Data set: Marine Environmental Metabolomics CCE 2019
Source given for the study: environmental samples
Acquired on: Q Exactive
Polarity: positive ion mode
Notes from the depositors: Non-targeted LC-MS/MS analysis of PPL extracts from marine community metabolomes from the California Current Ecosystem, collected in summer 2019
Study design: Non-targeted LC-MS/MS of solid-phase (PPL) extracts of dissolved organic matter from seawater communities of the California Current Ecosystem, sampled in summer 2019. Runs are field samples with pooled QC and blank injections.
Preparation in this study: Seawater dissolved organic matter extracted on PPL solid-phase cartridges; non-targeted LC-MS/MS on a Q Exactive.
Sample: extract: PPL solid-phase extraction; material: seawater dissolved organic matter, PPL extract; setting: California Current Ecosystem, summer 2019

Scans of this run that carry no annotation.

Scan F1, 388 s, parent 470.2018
# intense (>30%)
81.0342 104.1075 184.0733 269.1181 315.1233 329.1393 343.1180 357.1333 361.1285 375.1443 389.1601 403.1356 421.1466 435.1588

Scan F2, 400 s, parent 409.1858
# intense (>30%)
225.1279 229.1229 243.1017 253.1232 257.1174 271.1330 285.1489 299.1285 313.1437 317.1387 331.1176 331.1544 377.1684 391.1762

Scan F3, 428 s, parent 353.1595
# intense (>30%)
353.1570
# moderate (10-30%)
173.0961 187.1120 201.0910 215.1070 229.1227 233.1173 243.1021 257.1174 261.1118 275.1274 293.1379 321.1329 335.1476

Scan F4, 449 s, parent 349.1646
# intense (>30%)
81.0705 84.0814 157.1012 211.1122 215.1067 229.1222 243.1378 257.1167 271.1330 285.1490 289.1439 303.1593 331.1541 349.1649

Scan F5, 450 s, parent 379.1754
# intense (>30%)
199.1119 213.1272 227.1072 241.1225 255.1373 259.1325 269.1179 273.1490 287.1285 301.1439 319.1545 347.1496 361.1645 379.1752

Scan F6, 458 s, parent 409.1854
# intense (>30%)
211.1118 215.1068 225.1277 229.1221 243.1380 253.1229 271.1334 285.1488 299.1281 313.1437 317.1389 331.1541 359.1492 377.1599

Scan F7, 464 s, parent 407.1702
# intense (>30%)
213.1274 227.1070 241.1222 255.1381 269.1174 283.1331 297.1124 301.1436 315.1232 329.1387 329.1747 375.1395 389.2010 407.1655

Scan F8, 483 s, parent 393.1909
# intense (>30%)
199.1119 213.0912 213.1272 227.1075 241.1219 255.1382 269.1541 273.1486 283.1331 301.1432 315.1595 343.1543 361.1664 375.1800

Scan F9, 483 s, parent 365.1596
# intense (>30%)
157.1010 171.1171 185.0962 199.1119 227.1072 241.1223 245.1175 273.1130 287.1284 287.1645 305.1390 335.2345 347.1861 365.1583

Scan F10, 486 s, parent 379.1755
# intense (>30%)
157.1014 171.1169 199.1119 213.1274 227.1073 241.1225 255.1378 259.1332 269.1174 287.1281 301.1437 319.1547 347.1488 379.1734

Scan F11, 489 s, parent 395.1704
# intense (>30%)
215.1067 225.0916 229.1222 243.1019 243.1383 257.1177 257.1538 285.1126 285.1489 303.1234 317.1389 317.1753 363.1412 395.1682

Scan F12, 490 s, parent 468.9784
# intense (>30%)
468.9785
# moderate (10-30%)
107.0859 119.0862 135.0805 149.0961 159.1175 169.0130 173.0963 174.0676 175.0751 211.1126 229.1233 313.1439 420.1730

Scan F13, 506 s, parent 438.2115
# intense (>30%)
255.1380 283.1332 301.1437 311.1280 315.1594 329.1384 343.1536 361.1642 371.1475 375.1793 389.1594 403.1668 403.2209 421.1811

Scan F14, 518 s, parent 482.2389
# intense (>30%)
107.0859 253.1232 313.1434 327.1596 355.1544 369.1695 373.1645 387.1801 405.1940 415.1738 433.1913 447.1989 465.2178 482.2458

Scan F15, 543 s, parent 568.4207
# intense (>30%)
81.0704 568.4249
# moderate (10-30%)
93.0705 95.0860 107.0859 109.0654 109.1014 121.1018 133.1014 149.0963 151.1117 276.2688 293.2589 550.4097

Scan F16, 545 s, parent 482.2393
# intense (>30%)
133.1015 267.1379 341.1376 355.1533 373.1652 387.1768 405.1956 415.1705 433.1859 447.1956 482.2454
# moderate (10-30%)
95.0496 119.0860 295.1326

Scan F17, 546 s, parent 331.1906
# intense (>30%)
157.1012 171.1169 183.1165 211.1116 239.1066 259.2014 271.1336 271.1697 285.1855 313.1801 331.1908
# moderate (10-30%)
229.1225 243.1384 299.1295

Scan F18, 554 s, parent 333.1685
# intense (>30%)
333.1679
# moderate (10-30%)
171.1169 185.1327 199.1122 213.1277 227.1069 227.1431 241.1228 255.1379 259.1322 273.1484 287.1645 301.1437 315.1956

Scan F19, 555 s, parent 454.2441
# intense (>30%)
267.1383 285.1487 299.1642 313.1435 327.1597 345.1702 359.1857 373.1650 377.2007 387.1805 405.1511 405.1961 419.2090 437.2267

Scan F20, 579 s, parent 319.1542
# intense (>30%)
145.1013 157.1014 171.1171 199.1118 213.1277 227.1073 241.1589 259.1323 259.1695 273.1832 287.1280 287.1643 301.1802 319.1527

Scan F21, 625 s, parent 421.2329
# intense (>30%)
421.2378
# moderate (10-30%)
81.0706 93.0703 95.0861 105.0702 107.0860 109.1018 119.0860 121.1014 133.1011 145.1014 146.9824 237.1276 321.1458

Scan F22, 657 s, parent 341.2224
# intense (>30%)
341.2190
# moderate (10-30%)
93.0706 95.0860 107.0859 109.1017 119.0858 121.1019 131.0854 133.1011 159.1166 189.1277 309.1861 323.2040
# faint (<10%)
281.1891
